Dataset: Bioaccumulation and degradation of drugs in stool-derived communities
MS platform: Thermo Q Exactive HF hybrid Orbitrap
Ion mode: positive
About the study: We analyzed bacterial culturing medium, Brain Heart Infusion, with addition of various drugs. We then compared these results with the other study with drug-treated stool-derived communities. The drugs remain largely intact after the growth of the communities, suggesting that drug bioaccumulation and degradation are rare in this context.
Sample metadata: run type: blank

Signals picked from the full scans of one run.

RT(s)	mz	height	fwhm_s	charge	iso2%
124	168.0655	2.1e5	5	-	-
124	536.1656	5.4e4	19	-	-
124	181.0972	3.8e4	7	-	-
124	309.2274	3.6e4	3	-	-
125	106.0865	8.3e5	2	-	-
125	341.9237	6.5e4	16	-	-
125	148.1122	4.4e4	3	-	-
125	179.0353	8.2e4	6	-	-
125	184.1333	4.8e4	5	-	-
125	183.0292	4.2e4	8	-	-
125	286.2488	3.9e4	4	-	-
125	336.3109	3.4e4	3	-	-
126	722.5093	5.0e4	8	-	-
126	595.5878	4.5e4	10	-	-
126	212.1181	4.2e4	3	-	-
126	108.0739	4.2e4	8	-	-
126	183.1017	3.6e4	8	-	-
126	198.1767	1.9e5	19	-	-
126	73.0653	3.8e4	5	-	-
126	145.0972	3.2e4	3	-	-
126	214.0802	2.0e5	4	-	-
126	193.9593	6.9e4	3	-	-
126	200.1920	6.7e4	21	-	-
126	190.1227	4.7e4	12	-	-
126	219.1573	4.2e4	12	-	-
126	317.8898	4.0e4	8	-	-
127	60.0580	6.5e5	6	-	-
127	235.1190	5.1e5	2	1	-
127	196.1189	8.0e4	30	-	-
127	152.0473	6.8e4	15	-	-
127	196.0806	5.6e4	3	-	-
127	174.0986	4.6e4	2	-	-
127	103.9560	4.5e4	7	-	-
127	140.0819	4.4e4	19	-	-
127	188.1070	4.3e4	6	-	-
127	337.1425	4.0e4	10	-	-
127	538.5385	4.0e4	10	-	-
127	196.1612	1.2e5	7	-	-
127	132.0961	9.5e4	24	-	-
127	307.8999	4.4e4	5	-	-
127	175.0866	4.1e4	3	-	-
127	105.0338	3.0e4	5	-	-
127	213.1234	3.0e4	4	-	-
127	218.9810	2.9e4	5	-	-
128	161.1173	5.4e4	20	-	-
128	465.7910	5.1e4	4	-	-
128	112.1123	4.3e4	5	-	-
128	303.9043	3.9e4	9	-	-
128	345.8476	1.1e5	7	-	-
128	380.8868	5.0e4	8	-	-
128	152.9951	4.6e4	4	-	-
128	371.8501	4.2e4	2	-	-
128	397.7923	4.2e4	2	-	-
128	339.8601	3.7e4	4	-	-
128	111.0443	3.5e4	5	-	-
128	95.9738	3.4e4	6	-	-
128	61.0402	9.3e5	2	-	-
128	117.1137	5.9e4	10	-	-
128	163.1413	4.7e4	6	-	-
128	184.9899	4.5e4	9	-	-
128	388.3420	4.3e4	2	-	-
128	171.1381	4.1e4	13	-	-
128	159.1128	3.7e4	3	-	-
128	241.0019	3.6e4	4	-	-
129	168.9195	4.0e4	6	-	-
129	183.1128	3.7e4	9	-	-
129	214.1443	1.0e5	11	-	-
129	286.8920	5.2e4	3	-	-
129	370.8578	4.9e4	4	-	-
129	79.9901	3.8e4	2	-	-
130	151.0866	4.6e4	12	-	-
130	251.1276	3.9e4	10	-	-
130	87.0638	3.9e4	4	-	-
130	182.1654	3.0e4	2	-	-
130	139.0502	8.5e4	7	-	-
130	76.0762	8.2e4	2	-	-
130	214.1054	7.9e4	15	-	-
130	133.0609	4.2e4	7	-	-
130	134.0601	4.1e4	10	-	-
130	124.0759	3.9e4	14	-	-
130	125.0843	3.6e4	4	-	-
130	181.1334	3.2e4	4	-	-
131	116.0820	7.3e4	19	-	-
131	322.8833	6.1e4	14	-	-
131	75.0558	5.1e4	19	-	-
131	177.0547	4.9e4	3	-	-
131	149.1172	4.6e4	5	-	-
131	181.0972	3.8e4	8	-	-
131	100.0760	9.0e5	13	-	-
131	199.9173	6.3e4	8	-	-
131	235.1689	5.2e4	4	-	-
131	210.1699	3.3e4	3	-	-
131	199.1694	2.9e4	3	-	-
131	213.9829	2.9e5	20	-	-
131	277.8602	1.0e5	3	-	-
131	138.0662	8.0e4	9	-	-
131	319.8885	6.5e4	14	-	-
131	171.0764	4.9e4	6	-	-
131	356.2792	4.6e4	2	-	-
131	337.8159	4.2e4	4	-	-
